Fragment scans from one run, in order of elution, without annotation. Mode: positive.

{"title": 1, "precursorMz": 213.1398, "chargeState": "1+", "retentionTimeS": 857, "peak_mz": [100.9321, 105.0685, 108.0911, 109.0784, 117.0620, 119.0830, 121.0978, 122.0940, 122.9542, 123.0758, 127.9954, 131.9290, 132.0799, 132.9527, 133.9230, 139.0564, 153.1152, 167.0701], "y": [522, 773, 434, 397, 481, 489, 397, 298, 404, 1000, 896, 913, 997, 302, 417, 406, 449, 318]}

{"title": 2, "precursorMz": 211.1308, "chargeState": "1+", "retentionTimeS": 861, "peak_mz": [102.0437, 103.0551, 105.0713, 108.0247, 109.0637, 117.0788, 119.9835, 122.0948, 123.0851, 123.9696, 136.0664, 139.0259, 140.9561, 141.0378, 145.0835, 146.0879, 154.0604, 182.1105], "y": [594, 1000, 604, 771, 850, 518, 778, 722, 793, 523, 496, 497, 488, 651, 495, 563, 767, 518]}

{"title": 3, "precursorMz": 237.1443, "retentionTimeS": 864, "peak_mz": [102.0169, 103.0464, 105.0688, 107.0847, 116.9912, 118.9179, 122.0154, 122.0648, 123.0462, 123.0820, 131.0839, 137.0980, 139.0711, 141.0821, 142.0762, 150.0905, 155.0868, 178.1151], "y": [190, 221, 1000, 359, 594, 211, 339, 192, 522, 838, 172, 458, 383, 160, 280, 218, 236, 220]}

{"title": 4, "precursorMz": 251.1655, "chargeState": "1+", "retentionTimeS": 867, "peak_mz": [105.0601, 107.0858, 109.0730, 116.9917, 119.0807, 123.0799, 125.0639, 129.0625, 131.0731, 134.0696, 134.8948, 136.0654, 136.9692, 142.0464, 147.1100, 150.9955, 193.0869, 208.0823], "y": [283, 732, 307, 850, 487, 824, 433, 391, 399, 530, 1000, 399, 333, 279, 420, 358, 304, 309]}

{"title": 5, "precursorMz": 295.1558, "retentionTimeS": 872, "peak_mz": [107.0888, 111.0738, 112.0414, 129.0679, 130.0289, 131.0836, 135.0782, 136.0864, 137.1035, 142.0748, 145.9115, 167.0296, 167.0824, 173.0928, 175.0728, 178.0675, 191.0776, 196.8461], "y": [633, 677, 560, 580, 918, 933, 883, 843, 696, 570, 1000, 818, 845, 582, 674, 781, 540, 658]}

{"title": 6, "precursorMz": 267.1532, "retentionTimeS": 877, "peak_mz": [105.0703, 107.0912, 111.0422, 111.0859, 113.0515, 116.9718, 117.0650, 123.0798, 124.0799, 128.0605, 130.0229, 133.0980, 137.0979, 143.0838, 145.0631, 147.0857, 151.9524, 181.0628], "y": [929, 345, 608, 352, 469, 365, 363, 1000, 745, 752, 771, 561, 424, 371, 468, 562, 458, 580]}

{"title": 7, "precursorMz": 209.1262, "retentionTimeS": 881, "peak_mz": [102.9997, 103.0552, 103.9786, 105.0688, 106.0723, 106.1023, 107.0828, 109.0583, 111.0865, 115.0535, 121.0716, 122.0627, 123.0887, 125.0567, 129.0664, 129.1008, 136.0516, 150.0858], "y": [324, 553, 321, 819, 564, 271, 396, 507, 525, 306, 582, 322, 287, 342, 1000, 415, 609, 628]}

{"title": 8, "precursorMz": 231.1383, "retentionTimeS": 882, "peak_mz": [100.9296, 104.0453, 105.0322, 105.0745, 109.1023, 109.1273, 112.9935, 117.0597, 117.0792, 118.0637, 121.0925, 123.0787, 130.0602, 140.9585, 144.0892, 159.1023, 173.0978, 179.9511], "y": [527, 936, 1000, 878, 728, 602, 469, 824, 447, 638, 687, 706, 429, 529, 520, 964, 469, 521]}

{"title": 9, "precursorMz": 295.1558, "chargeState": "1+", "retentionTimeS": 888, "peak_mz": [105.0706, 109.0680, 110.0932, 116.9970, 118.9151, 118.9412, 119.0825, 123.0758, 128.0650, 131.0890, 132.9799, 137.0758, 144.9180, 148.9096, 149.8464, 166.0811, 206.0453, 253.1264], "y": [787, 908, 479, 509, 1000, 388, 533, 990, 376, 528, 402, 371, 879, 477, 426, 485, 374, 454]}

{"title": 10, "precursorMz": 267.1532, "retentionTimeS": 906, "peak_mz": [100.9624, 101.9392, 103.9382, 105.0673, 107.0611, 116.0574, 118.8627, 119.0768, 121.0993, 123.0790, 133.0260, 133.0969, 134.0909, 134.8985, 139.0744, 152.8977, 158.1113, 165.0208], "y": [516, 331, 338, 1000, 417, 270, 308, 633, 503, 1000, 373, 659, 265, 488, 393, 746, 495, 310]}

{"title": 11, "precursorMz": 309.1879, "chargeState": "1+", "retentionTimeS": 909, "peak_mz": [107.0743, 109.0561, 110.9908, 116.9893, 119.0931, 120.0844, 120.9438, 121.0678, 121.0920, 126.1195, 128.9436, 132.9202, 136.9231, 152.9014, 160.0567, 160.9631, 172.1195, 188.9052], "y": [770, 424, 565, 378, 474, 555, 385, 605, 412, 405, 484, 433, 376, 657, 425, 550, 458, 1000]}

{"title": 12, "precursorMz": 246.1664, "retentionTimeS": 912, "peak_mz": [100.9297, 102.0317, 102.0481, 105.0690, 107.0847, 107.1085, 109.0677, 110.9667, 111.0527, 118.9863, 121.0888, 122.1040, 123.0771, 134.0974, 135.0792, 144.0798, 170.0789, 174.0883], "y": [532, 465, 401, 874, 729, 290, 991, 407, 402, 468, 1000, 456, 651, 354, 492, 462, 301, 383]}

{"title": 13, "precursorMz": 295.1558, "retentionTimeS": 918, "peak_mz": [106.0704, 107.0832, 111.0784, 113.0549, 118.9205, 120.9165, 138.0463, 139.0734, 144.0835, 144.9260, 152.9045, 160.9837, 161.1259, 169.0535, 183.0980, 206.0547, 216.9344, 250.0822], "y": [863, 561, 1000, 781, 634, 471, 755, 927, 462, 591, 561, 550, 466, 622, 871, 519, 490, 495]}

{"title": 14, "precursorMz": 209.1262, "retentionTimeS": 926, "peak_mz": [103.0007, 104.0614, 105.0262, 105.0707, 105.9535, 106.0786, 109.0677, 109.0901, 110.9552, 114.0904, 114.1092, 117.0690, 120.0738, 123.0736, 131.0571, 133.0998, 134.8958, 155.0392], "y": [1000, 106, 256, 354, 182, 283, 243, 147, 232, 204, 123, 93, 205, 208, 99, 250, 413, 220]}

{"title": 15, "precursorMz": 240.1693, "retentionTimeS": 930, "peak_mz": [105.0671, 106.0797, 107.0585, 108.0920, 110.0920, 112.9674, 112.9909, 121.0978, 122.9434, 123.0836, 127.0492, 133.0672, 134.8901, 134.9839, 155.1162, 163.0653, 163.1068, 195.1503], "y": [274, 226, 258, 381, 649, 537, 218, 313, 220, 1000, 245, 227, 341, 253, 585, 261, 275, 265]}

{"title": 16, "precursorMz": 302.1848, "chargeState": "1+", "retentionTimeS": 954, "peak_mz": [107.0823, 108.0440, 112.0483, 119.0894, 121.0986, 122.0623, 122.1001, 123.0799, 131.0895, 135.0774, 145.0942, 146.0539, 149.0935, 152.9631, 160.0789, 161.0902, 172.9543, 229.0475], "y": [1000, 609, 387, 586, 812, 458, 438, 505, 390, 589, 695, 389, 479, 461, 601, 461, 696, 639]}

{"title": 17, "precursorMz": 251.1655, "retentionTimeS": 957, "peak_mz": [100.9294, 103.0560, 105.0710, 106.0642, 107.0660, 116.9906, 117.0689, 118.0275, 119.0071, 119.0874, 120.9529, 123.0776, 128.0673, 130.0253, 134.8890, 145.0911, 165.0573, 244.8607], "y": [299, 476, 679, 317, 456, 1000, 828, 290, 435, 627, 415, 571, 520, 475, 783, 330, 391, 303]}

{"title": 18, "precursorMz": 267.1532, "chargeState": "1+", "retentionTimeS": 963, "peak_mz": [105.0683, 107.0537, 108.0821, 108.9527, 109.0635, 111.0799, 116.9950, 119.0840, 122.0936, 123.0840, 124.0721, 124.1064, 134.8896, 134.9628, 145.0927, 150.9475, 170.8769, 173.0181], "y": [1000, 189, 235, 508, 200, 211, 571, 702, 316, 178, 270, 321, 414, 199, 175, 246, 280, 337]}

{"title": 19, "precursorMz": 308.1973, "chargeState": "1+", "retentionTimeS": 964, "peak_mz": [101.0605, 109.1056, 111.0423, 113.0755, 120.0752, 123.0815, 139.0812, 146.0898, 151.0518, 152.9943, 165.0317, 167.0923, 176.1092, 192.1412, 193.1433, 196.1341, 197.1316, 220.1560], "y": [137, 153, 266, 212, 153, 352, 162, 142, 152, 157, 210, 146, 200, 137, 228, 1000, 206, 182]}

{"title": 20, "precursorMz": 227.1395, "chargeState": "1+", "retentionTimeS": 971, "peak_mz": [100.9366, 100.9679, 103.0579, 105.0674, 107.0876, 109.0636, 109.1022, 118.9798, 119.0789, 121.0010, 121.0966, 123.0777, 130.0805, 134.8866, 144.9582, 151.1105, 167.0677, 175.0231], "y": [507, 454, 519, 510, 755, 335, 375, 263, 1000, 355, 436, 526, 552, 384, 444, 346, 355, 277]}

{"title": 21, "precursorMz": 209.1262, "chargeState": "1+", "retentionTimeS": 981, "peak_mz": [102.9986, 105.0680, 105.9497, 106.0741, 107.0541, 109.0640, 119.0871, 121.0854, 121.9483, 123.0758, 132.0774, 135.0461, 136.0772, 136.9400, 147.8908, 153.0337, 156.0570, 173.0155], "y": [308, 1000, 331, 545, 390, 718, 492, 278, 469, 334, 322, 391, 339, 313, 284, 296, 288, 628]}

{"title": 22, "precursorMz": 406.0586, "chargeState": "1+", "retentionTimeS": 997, "peak_mz": [107.0800, 112.0796, 122.9861, 123.0466, 126.9594, 127.0069, 128.9442, 128.9808, 139.0359, 141.9643, 147.1111, 156.8828, 161.0085, 190.0303, 235.0789, 250.0988, 309.0858, 323.1243], "y": [191, 296, 168, 327, 1000, 175, 343, 205, 286, 459, 281, 387, 207, 175, 354, 166, 219, 323]}

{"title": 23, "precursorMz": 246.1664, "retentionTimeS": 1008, "peak_mz": [100.9296, 100.9608, 105.0316, 105.0517, 107.0882, 108.0545, 108.9116, 109.0634, 109.0990, 115.9620, 119.0843, 123.0730, 132.8947, 133.0981, 135.0711, 140.9614, 158.0884, 188.9081], "y": [584, 379, 327, 337, 1000, 531, 440, 843, 382, 316, 727, 554, 426, 584, 428, 337, 459, 359]}

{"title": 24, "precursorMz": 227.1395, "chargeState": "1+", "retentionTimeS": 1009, "peak_mz": [100.9523, 100.9773, 104.0460, 104.9585, 105.0679, 106.0776, 108.9789, 109.0639, 115.0620, 119.0833, 120.9737, 128.0634, 129.0376, 130.0717, 134.8919, 137.0944, 144.9633, 186.0809], "y": [500, 302, 497, 333, 1000, 295, 327, 702, 316, 267, 556, 245, 247, 274, 425, 276, 368, 243]}

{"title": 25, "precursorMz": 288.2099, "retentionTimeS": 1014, "peak_mz": [105.0667, 107.0823, 108.0887, 109.0696, 110.0890, 111.0839, 117.0633, 119.0824, 120.0857, 121.0931, 122.8791, 132.9104, 133.0202, 133.0771, 137.0915, 145.1006, 193.1320, 198.9370], "y": [640, 638, 361, 425, 282, 354, 384, 1000, 414, 427, 477, 286, 293, 428, 286, 543, 273, 359]}

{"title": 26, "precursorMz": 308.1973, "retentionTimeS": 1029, "peak_mz": [101.0580, 109.0970, 111.0468, 112.0713, 119.0833, 121.0643, 121.0933, 122.9520, 123.0846, 136.9267, 137.0934, 145.0952, 146.9974, 149.1009, 149.1349, 196.1257, 196.9538, 220.0983], "y": [531, 351, 214, 352, 213, 492, 265, 494, 1000, 762, 237, 265, 539, 391, 245, 695, 432, 325]}

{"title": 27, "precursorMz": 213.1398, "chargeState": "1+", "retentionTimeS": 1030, "peak_mz": [105.0695, 106.9481, 107.0585, 109.0595, 110.0126, 116.9865, 117.0681, 119.0891, 122.9487, 123.0862, 128.0553, 131.9333, 133.9160, 140.0586, 141.0723, 146.0947, 159.0717, 159.1026], "y": [707, 223, 381, 1000, 380, 449, 536, 433, 473, 264, 369, 306, 219, 340, 364, 338, 480, 229]}

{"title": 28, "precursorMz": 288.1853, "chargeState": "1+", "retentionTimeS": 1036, "peak_mz": [100.9280, 105.0661, 107.0472, 107.0838, 108.9848, 109.0965, 110.0941, 111.0479, 119.0890, 121.0639, 121.0937, 124.0823, 142.9192, 152.8998, 154.0779, 178.1301, 180.9146, 262.1967], "y": [500, 329, 297, 518, 318, 1000, 482, 879, 564, 638, 449, 464, 314, 410, 313, 364, 454, 309]}

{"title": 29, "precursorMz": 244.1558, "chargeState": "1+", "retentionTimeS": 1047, "peak_mz": [100.9305, 105.0715, 109.0660, 109.1033, 111.0473, 111.0728, 111.1045, 114.9806, 119.0822, 120.9553, 121.0999, 122.9499, 123.0779, 124.9366, 131.0999, 133.0941, 175.0569, 191.0578], "y": [454, 866, 506, 297, 440, 216, 252, 347, 693, 441, 713, 283, 1000, 187, 244, 211, 199, 334]}

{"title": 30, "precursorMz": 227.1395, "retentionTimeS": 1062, "peak_mz": [100.0453, 100.9348, 105.0703, 107.0921, 108.0525, 108.9793, 109.0693, 110.0531, 112.0777, 113.0550, 119.0807, 120.9692, 123.0823, 131.0803, 135.0784, 144.9612, 153.0172, 172.9550], "y": [76, 659, 250, 179, 88, 308, 113, 125, 117, 145, 137, 166, 344, 111, 168, 1000, 115, 138]}

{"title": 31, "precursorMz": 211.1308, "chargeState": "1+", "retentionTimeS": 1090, "peak_mz": [100.9286, 104.9539, 105.0372, 105.0672, 115.0497, 117.0707, 119.0885, 120.9525, 122.9328, 129.9311, 131.9192, 134.8950, 135.0779, 145.0846, 156.0816, 163.0921, 168.0376, 168.0671], "y": [212, 237, 451, 1000, 229, 385, 212, 234, 234, 199, 215, 490, 262, 275, 294, 235, 231, 182]}

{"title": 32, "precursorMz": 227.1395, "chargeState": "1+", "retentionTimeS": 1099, "peak_mz": [100.9329, 105.0683, 108.0768, 108.9844, 109.0684, 109.1009, 120.9537, 123.0781, 129.0617, 130.0568, 134.8976, 135.0828, 143.0726, 144.9599, 145.0184, 158.0931, 172.9538, 189.0975], "y": [137, 158, 218, 273, 206, 219, 82, 101, 76, 99, 90, 68, 102, 1000, 109, 101, 104, 110]}

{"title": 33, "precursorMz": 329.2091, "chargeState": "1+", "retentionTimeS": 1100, "peak_mz": [102.0355, 105.0723, 109.0680, 111.0739, 113.0606, 121.0941, 125.0938, 128.8751, 133.0994, 135.1167, 157.1070, 163.1090, 169.0982, 172.8651, 173.1275, 186.0825, 199.0472, 200.9767], "y": [250, 1000, 308, 309, 334, 440, 244, 326, 220, 240, 233, 698, 349, 363, 221, 244, 222, 292]}

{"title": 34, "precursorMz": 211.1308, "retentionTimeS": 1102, "peak_mz": [100.9312, 100.9539, 105.0687, 109.0611, 115.0605, 119.0866, 120.0575, 121.0611, 122.0900, 129.0705, 132.0565, 137.0402, 140.0471, 141.0667, 167.0832, 169.0643, 171.0999, 185.0656], "y": [204, 118, 392, 1000, 188, 325, 336, 130, 130, 220, 224, 357, 132, 167, 250, 199, 207, 139]}

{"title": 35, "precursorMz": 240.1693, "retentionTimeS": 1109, "peak_mz": [100.9364, 102.0140, 105.0728, 109.0620, 110.0994, 113.9643, 114.9754, 117.0412, 121.0461, 121.0903, 123.0754, 124.0801, 129.0751, 136.8637, 139.0864, 155.1115, 156.0874, 195.1495], "y": [507, 274, 577, 262, 1000, 565, 266, 385, 289, 305, 307, 265, 266, 356, 340, 414, 284, 424]}

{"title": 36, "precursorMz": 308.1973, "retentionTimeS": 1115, "peak_mz": [101.0591, 106.0314, 107.0770, 109.0627, 111.0774, 119.0806, 121.0964, 123.0792, 125.0981, 126.9771, 129.0640, 147.0779, 148.0075, 153.0895, 159.1180, 171.1105, 182.1019, 196.1334], "y": [324, 315, 114, 336, 121, 199, 161, 185, 137, 118, 229, 125, 109, 243, 122, 117, 105, 1000]}

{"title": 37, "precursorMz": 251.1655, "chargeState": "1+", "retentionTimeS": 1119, "peak_mz": [100.9380, 104.1046, 106.0640, 108.0526, 108.0734, 108.9585, 116.9867, 117.0711, 119.0792, 120.9578, 121.0599, 122.0871, 122.9735, 128.0627, 129.0686, 157.0864, 160.0903, 236.1467], "y": [173, 201, 233, 244, 188, 189, 244, 271, 593, 204, 183, 196, 215, 391, 1000, 180, 185, 266]}

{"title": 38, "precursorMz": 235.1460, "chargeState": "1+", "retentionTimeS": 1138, "peak_mz": [103.0573, 105.0680, 105.9156, 108.0534, 114.9977, 117.0586, 119.0849, 122.0764, 123.0771, 129.0569, 131.9351, 133.0583, 134.8919, 139.0827, 146.0897, 146.8922, 150.0974, 165.0707], "y": [766, 812, 385, 682, 643, 576, 676, 554, 721, 732, 491, 397, 819, 404, 760, 1000, 541, 390]}

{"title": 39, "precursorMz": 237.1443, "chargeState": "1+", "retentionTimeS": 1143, "peak_mz": [102.0383, 103.0023, 103.0510, 104.0251, 104.0541, 105.0670, 105.0865, 109.1000, 116.9723, 117.0002, 123.0799, 129.0646, 130.0272, 130.0678, 131.0831, 135.0799, 147.0770, 148.0849], "y": [1000, 308, 486, 533, 300, 642, 367, 384, 320, 304, 616, 359, 311, 550, 411, 503, 407, 308]}

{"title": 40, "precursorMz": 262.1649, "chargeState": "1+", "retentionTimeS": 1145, "peak_mz": [100.9306, 102.0282, 103.0012, 105.0667, 109.0625, 111.0414, 116.9703, 118.9210, 121.0659, 123.0691, 124.0764, 130.9961, 132.9133, 149.9583, 163.0463, 164.0560, 177.9422, 184.8981], "y": [430, 452, 428, 925, 482, 432, 610, 428, 329, 382, 413, 305, 319, 517, 418, 1000, 370, 588]}

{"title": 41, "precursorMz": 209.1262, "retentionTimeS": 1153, "peak_mz": [101.9660, 102.9945, 103.0271, 104.0610, 105.0678, 109.0895, 111.0003, 115.0519, 124.0808, 130.0592, 135.1048, 145.0781, 153.0621, 158.0723, 165.0544, 170.0639, 177.0924, 194.0595], "y": [328, 1000, 249, 298, 327, 307, 266, 312, 373, 209, 204, 216, 211, 631, 198, 274, 279, 586]}

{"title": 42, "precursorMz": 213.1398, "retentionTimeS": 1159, "peak_mz": [105.0706, 106.0720, 107.0806, 109.0242, 111.0566, 118.0718, 123.9487, 131.9307, 133.9223, 137.0901, 140.9531, 142.0831, 146.0844, 156.0602, 157.0865, 170.0954, 176.9615, 185.0819], "y": [557, 523, 580, 705, 757, 691, 770, 1000, 790, 436, 831, 643, 431, 582, 358, 740, 796, 446]}

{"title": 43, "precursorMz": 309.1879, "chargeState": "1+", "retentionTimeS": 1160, "peak_mz": [100.9211, 100.9647, 105.0690, 106.0244, 109.0622, 118.9815, 123.0796, 125.0925, 130.9990, 133.1039, 143.0827, 147.0817, 152.0733, 171.0754, 190.9370, 196.1304, 198.1310, 202.0769], "y": [331, 240, 265, 204, 265, 229, 1000, 766, 492, 394, 206, 417, 631, 204, 301, 242, 353, 206]}

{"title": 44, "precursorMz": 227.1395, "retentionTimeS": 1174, "peak_mz": [103.0509, 105.0706, 106.0708, 108.9831, 109.0639, 115.0535, 115.0801, 116.9876, 119.0805, 120.9619, 121.0989, 123.0782, 129.0645, 134.8931, 144.9582, 145.0701, 172.9552, 176.9589], "y": [181, 151, 217, 1000, 161, 221, 227, 175, 241, 172, 261, 277, 167, 224, 843, 215, 535, 182]}

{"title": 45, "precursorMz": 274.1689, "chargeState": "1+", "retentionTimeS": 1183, "peak_mz": [100.9308, 105.0301, 105.0685, 109.0620, 111.0412, 113.9636, 123.0783, 123.1038, 136.9333, 137.0571, 137.0911, 144.9103, 144.9579, 145.9682, 170.0116, 172.9545, 174.9502, 176.9533], "y": [202, 142, 208, 195, 211, 168, 311, 160, 168, 159, 233, 160, 571, 139, 173, 1000, 353, 153]}

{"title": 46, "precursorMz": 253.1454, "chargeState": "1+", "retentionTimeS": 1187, "peak_mz": [102.9359, 105.0726, 106.0716, 107.0881, 108.9813, 115.0513, 116.9905, 119.0862, 123.0793, 128.0562, 136.8960, 136.9332, 144.9610, 148.9386, 164.0565, 172.9550, 173.0205, 222.0920], "y": [41, 94, 79, 89, 113, 47, 60, 70, 83, 42, 39, 38, 1000, 66, 58, 901, 73, 66]}

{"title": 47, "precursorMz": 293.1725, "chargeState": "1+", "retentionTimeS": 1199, "peak_mz": [101.0586, 105.0677, 107.0845, 111.0843, 117.0710, 118.9169, 121.0589, 129.0948, 131.0779, 134.8899, 144.9115, 145.0822, 159.1184, 165.0570, 174.9050, 174.9634, 175.1053, 191.9538], "y": [303, 1000, 330, 619, 454, 312, 479, 305, 307, 410, 776, 347, 444, 381, 304, 361, 414, 290]}

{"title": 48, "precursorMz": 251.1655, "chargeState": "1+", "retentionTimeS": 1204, "peak_mz": [105.0645, 108.0565, 115.0534, 116.9899, 118.9198, 119.0885, 128.0602, 129.0300, 129.0617, 134.0990, 134.8951, 135.1109, 136.0829, 136.9281, 137.0910, 142.0699, 156.0802, 196.9593], "y": [695, 386, 658, 996, 308, 513, 327, 357, 340, 386, 1000, 572, 395, 828, 627, 304, 360, 345]}

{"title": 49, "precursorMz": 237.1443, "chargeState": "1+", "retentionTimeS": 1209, "peak_mz": [104.0561, 105.0682, 105.9626, 107.0634, 114.9063, 116.9911, 119.0834, 121.1063, 123.0764, 128.0616, 133.1091, 134.0897, 136.0826, 163.0784, 165.0480, 182.0953, 195.1499, 196.1176], "y": [488, 1000, 319, 392, 381, 377, 529, 688, 820, 581, 393, 546, 469, 369, 339, 361, 407, 334]}

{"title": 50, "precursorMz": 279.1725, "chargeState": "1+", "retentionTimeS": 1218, "peak_mz": [105.0706, 107.0795, 109.0603, 109.0992, 112.1014, 114.9586, 119.0831, 122.0626, 123.0538, 123.0727, 129.9485, 131.0871, 142.0708, 160.0536, 164.0485, 169.0969, 177.1196, 264.8379], "y": [1000, 376, 442, 700, 341, 291, 859, 386, 893, 787, 330, 703, 605, 421, 367, 347, 450, 320]}

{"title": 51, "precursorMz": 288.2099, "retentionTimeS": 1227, "peak_mz": [100.9270, 105.0676, 109.0616, 109.0953, 110.0975, 111.0381, 112.9879, 120.0843, 128.8711, 128.9639, 131.0742, 133.0928, 135.0903, 145.0901, 154.9041, 165.9547, 204.1492, 205.0892], "y": [814, 377, 1000, 849, 334, 948, 448, 645, 933, 598, 908, 334, 713, 798, 389, 453, 342, 331]}

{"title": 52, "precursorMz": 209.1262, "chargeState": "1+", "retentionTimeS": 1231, "peak_mz": [101.9652, 103.0008, 104.0527, 104.9966, 105.0678, 107.0654, 107.0978, 109.0235, 115.0463, 116.9898, 119.0874, 128.0425, 130.0241, 132.9003, 148.1074, 157.0430, 163.0145, 165.0415], "y": [433, 561, 628, 576, 742, 1000, 561, 442, 492, 641, 868, 660, 798, 784, 593, 509, 580, 634]}

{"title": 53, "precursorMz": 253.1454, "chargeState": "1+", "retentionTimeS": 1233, "peak_mz": [105.0686, 108.9839, 109.0612, 116.9930, 118.9171, 119.0859, 121.0974, 123.0796, 133.0983, 137.1057, 144.0901, 144.9590, 145.0679, 156.8674, 169.0934, 172.9554, 173.0465, 173.0790], "y": [105, 70, 36, 66, 59, 65, 41, 140, 51, 38, 38, 443, 54, 42, 36, 1000, 40, 51]}

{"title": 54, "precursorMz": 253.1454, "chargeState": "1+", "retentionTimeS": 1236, "peak_mz": [107.0784, 108.9794, 111.0527, 116.9910, 119.0814, 121.0608, 121.0963, 123.0759, 123.1044, 133.0541, 134.8948, 135.0831, 137.0987, 139.0708, 144.9586, 145.0694, 161.1039, 172.9553], "y": [53, 197, 67, 72, 78, 86, 84, 156, 88, 80, 126, 55, 102, 83, 1000, 50, 69, 993]}

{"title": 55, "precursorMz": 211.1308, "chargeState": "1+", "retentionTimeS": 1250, "peak_mz": [105.0680, 107.0841, 108.0328, 109.0638, 113.9561, 114.9487, 115.0569, 116.9667, 119.0805, 120.9696, 123.0691, 131.0805, 131.9323, 134.9937, 135.0434, 139.0749, 140.0491, 152.8944], "y": [1000, 469, 174, 797, 212, 607, 672, 226, 750, 564, 228, 515, 543, 241, 268, 333, 328, 227]}

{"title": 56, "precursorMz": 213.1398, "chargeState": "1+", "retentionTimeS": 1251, "peak_mz": [100.9594, 102.9427, 105.0681, 106.0671, 106.9476, 107.9758, 109.0145, 109.0628, 109.0980, 112.9633, 120.9496, 127.0305, 130.9140, 131.9308, 142.0681, 145.0634, 164.9910, 182.0947], "y": [474, 493, 693, 509, 346, 348, 473, 1000, 663, 336, 472, 305, 377, 352, 332, 430, 595, 383]}

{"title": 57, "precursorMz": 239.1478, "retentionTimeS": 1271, "peak_mz": [100.9324, 101.9694, 105.0689, 107.0606, 108.0469, 108.0865, 110.0941, 111.0834, 115.9741, 116.9906, 117.0630, 119.0067, 119.0821, 119.1078, 121.0657, 123.0936, 140.0562, 166.0550], "y": [464, 426, 978, 389, 348, 345, 943, 549, 456, 523, 550, 605, 358, 836, 771, 1000, 480, 505]}

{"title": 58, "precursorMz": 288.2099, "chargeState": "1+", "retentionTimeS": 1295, "peak_mz": [101.9490, 106.0719, 107.0835, 109.0983, 110.9902, 119.0862, 121.1030, 123.0507, 123.0789, 123.1167, 128.9440, 142.9846, 144.0459, 147.0872, 151.1180, 152.9045, 154.0486, 191.1517], "y": [480, 974, 670, 992, 1000, 667, 929, 471, 564, 735, 470, 536, 702, 718, 556, 517, 485, 536]}

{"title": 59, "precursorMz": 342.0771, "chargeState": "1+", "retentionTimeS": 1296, "peak_mz": [110.1046, 112.0871, 123.0814, 127.0715, 137.0795, 144.9629, 150.9380, 159.0333, 159.1123, 163.0070, 169.0636, 172.9524, 173.1028, 173.9588, 174.9534, 175.0739, 176.9898, 203.0979], "y": [53, 45, 221, 60, 56, 197, 49, 66, 74, 46, 100, 1000, 51, 113, 730, 51, 95, 47]}

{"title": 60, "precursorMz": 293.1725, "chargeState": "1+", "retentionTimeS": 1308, "peak_mz": [101.0633, 105.0240, 105.0622, 107.0867, 108.9498, 109.0678, 114.9814, 118.9204, 120.9471, 123.0791, 125.0579, 131.0790, 134.8923, 135.1148, 137.0963, 152.9057, 175.0894, 180.0416], "y": [328, 441, 949, 476, 325, 1000, 494, 578, 333, 582, 361, 363, 342, 775, 327, 463, 444, 406]}

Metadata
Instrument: 6530 QTOF/MS
Sample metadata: run type: blank
Title: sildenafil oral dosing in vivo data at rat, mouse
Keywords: sildenafil, in vivo, oral dosing, rat, mouse
